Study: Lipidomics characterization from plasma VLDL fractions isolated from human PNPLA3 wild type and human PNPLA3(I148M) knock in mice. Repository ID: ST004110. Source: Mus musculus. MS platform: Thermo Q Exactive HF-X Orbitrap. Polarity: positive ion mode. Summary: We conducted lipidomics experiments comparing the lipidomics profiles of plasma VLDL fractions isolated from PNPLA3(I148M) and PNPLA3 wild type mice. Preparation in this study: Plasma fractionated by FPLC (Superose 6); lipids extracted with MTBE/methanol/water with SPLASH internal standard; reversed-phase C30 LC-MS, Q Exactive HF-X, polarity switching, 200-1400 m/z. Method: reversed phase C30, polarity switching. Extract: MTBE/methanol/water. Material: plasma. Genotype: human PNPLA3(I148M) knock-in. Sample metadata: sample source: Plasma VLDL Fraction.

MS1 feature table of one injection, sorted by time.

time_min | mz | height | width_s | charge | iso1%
21.05 | 709.6130 | 3.4e5 | 14 | - | -
21.05 | 207.0853 | 2.5e5 | 18 | - | -
21.05 | 313.1166 | 2.0e5 | 12 | - | -
21.05 | 390.2978 | 2.0e5 | 14 | - | -
21.05 | 289.1620 | 1.9e5 | 6 | - | -
21.05 | 232.1545 | 1.9e5 | 14 | - | -
21.05 | 245.1358 | 1.8e5 | 18 | - | -
21.05 | 321.2644 | 1.5e5 | 7 | - | -
21.07 | 760.6672 | 4.5e5 | 46 | - | -
21.07 | 839.7111 | 4.3e5 | 5 | - | -
21.07 | 350.2663 | 3.7e5 | 18 | - | -
21.07 | 945.7308 | 3.1e5 | 6 | 1 | 53
21.07 | 231.1954 | 2.9e5 | 8 | - | -
21.07 | 992.8456 | 2.3e5 | 4 | - | -
21.07 | 265.2386 | 2.2e5 | 8 | - | -
21.07 | 659.6038 | 2.1e5 | 11 | - | -
21.07 | 231.2023 | 2.0e5 | 4 | - | -
21.07 | 766.7190 | 1.8e5 | 13 | - | -
21.07 | 293.1968 | 1.8e5 | 7 | - | -
21.07 | 457.2773 | 1.7e5 | 4 | - | -
21.07 | 743.6785 | 1.7e5 | 6 | - | -
21.08 | 369.3505 | 3.2e5 | 18 | - | -
21.08 | 280.1759 | 2.3e5 | 11 | - | -
21.08 | 914.8094 | 2.2e5 | 6 | - | -
21.08 | 339.1775 | 2.0e5 | 6 | - | -
21.08 | 210.1602 | 1.7e5 | 6 | - | -
21.10 | 956.7744 | 3.1e5 | 10 | - | -
21.10 | 268.1021 | 2.4e5 | 14 | - | -
21.10 | 215.1755 | 2.1e5 | 11 | - | -
21.11 | 224.6916 | 3.5e5 | 5 | - | -
21.11 | 224.6981 | 2.8e5 | 4 | - | -
21.11 | 714.6037 | 2.6e5 | 3 | - | -
21.11 | 224.9426 | 2.0e5 | 3 | - | -
21.11 | 269.1605 | 1.8e5 | 10 | - | -
21.13 | 919.7156 | 4.0e5 | 5 | - | -
21.13 | 965.8291 | 2.6e5 | 6 | - | -
21.13 | 600.4678 | 2.0e5 | 7 | - | -
21.14 | 977.8343 | 5.9e5 | 10 | - | -
21.14 | 254.1245 | 2.7e5 | 248 | - | -
21.15 | 329.1932 | 2.3e5 | 20 | - | -
21.15 | 219.0859 | 2.2e5 | 11 | - | -
21.15 | 542.4264 | 2.0e5 | 11 | - | -
21.17 | 350.2979 | 4.7e5 | 25 | - | -
21.17 | 870.8302 | 3.3e5 | 5 | - | -
21.17 | 301.4882 | 3.1e5 | 12 | - | -
21.17 | 202.1381 | 3.1e5 | 8 | - | -
21.18 | 925.8605 | 3.9e5 | 5 | - | -
21.18 | 315.1772 | 3.8e5 | 7 | - | -
21.18 | 717.6141 | 2.5e5 | 26 | - | -
21.20 | 241.2022 | 4.0e5 | 14 | - | -
21.20 | 786.6854 | 3.8e5 | 115 | - | -
21.20 | 241.1294 | 2.6e5 | 152 | - | -
21.20 | 265.0906 | 2.6e5 | 112 | - | -
21.20 | 240.1453 | 2.6e5 | 11 | - | -
21.20 | 496.3849 | 2.1e5 | 17 | - | -
21.21 | 748.5244 | 3.8e5 | 14 | - | -
21.21 | 231.1349 | 3.0e5 | 17 | - | -
21.23 | 684.6129 | 4.2e5 | 16 | - | -
21.23 | 248.0453 | 3.5e5 | 59 | - | -
21.23 | 283.2126 | 3.5e5 | 17 | - | -
21.23 | 603.5341 | 3.5e5 | 10 | - | -
21.23 | 505.5094 | 3.5e5 | 15 | - | -
21.23 | 978.8364 | 3.2e5 | 11 | - | -
21.23 | 521.5046 | 3.1e5 | 4 | - | -
21.23 | 279.1814 | 2.5e5 | 42 | - | -
21.24 | 1057.9113 | 4.6e5 | 4 | - | -
21.24 | 968.8442 | 4.5e5 | 7 | - | -
21.24 | 393.3203 | 4.5e5 | 251 | - | -
21.24 | 859.7623 | 4.1e5 | 10 | - | -
21.24 | 879.6913 | 4.1e5 | 7 | - | -
21.24 | 244.1656 | 3.7e5 | 22 | - | -
21.26 | 964.9091 | 4.8e5 | 12 | - | -
21.26 | 288.2529 | 4.5e5 | 13 | - | -
21.26 | 959.8427 | 4.5e5 | 8 | - | -
21.26 | 364.3421 | 3.8e5 | 125 | - | -
21.26 | 257.1607 | 3.7e5 | 10 | - | -
21.26 | 276.1190 | 3.2e5 | 37 | - | -
21.26 | 689.6923 | 2.6e5 | 41 | - | -
21.27 | 498.4003 | 5.3e5 | 291 | - | -
21.27 | 411.3511 | 5.2e5 | 265 | - | -
21.27 | 319.1724 | 4.2e5 | 43 | - | -
21.27 | 344.2278 | 4.0e5 | 13 | - | -
21.27 | 990.8649 | 3.3e5 | 13 | - | -
21.27 | 351.3297 | 3.3e5 | 24 | - | -
21.27 | 970.8567 | 3.2e5 | 5 | - | -
21.27 | 295.1877 | 3.0e5 | 15 | - | -
21.27 | 261.0658 | 2.7e5 | 41 | - | -
21.28 | 203.1389 | 4.5e5 | 25 | - | -
21.28 | 279.0932 | 3.7e5 | 17 | - | -
21.28 | 905.8047 | 3.2e5 | 7 | - | -
21.28 | 248.1353 | 3.0e5 | 121 | - | -
21.30 | 212.1942 | 5.1e5 | 7 | - | -
21.30 | 232.1121 | 5.0e5 | 54 | - | -
21.30 | 995.7956 | 4.8e5 | 5 | - | -
21.30 | 283.1870 | 2.4e5 | 18 | - | -
21.31 | 932.7774 | 5.8e5 | 5 | - | -
21.33 | 869.7002 | 3.8e5 | 5 | - | -
21.33 | 752.5211 | 3.4e5 | 64 | - | -
21.33 | 939.8211 | 2.8e5 | 4 | - | -
21.33 | 281.1597 | 1.9e5 | 14 | - | -
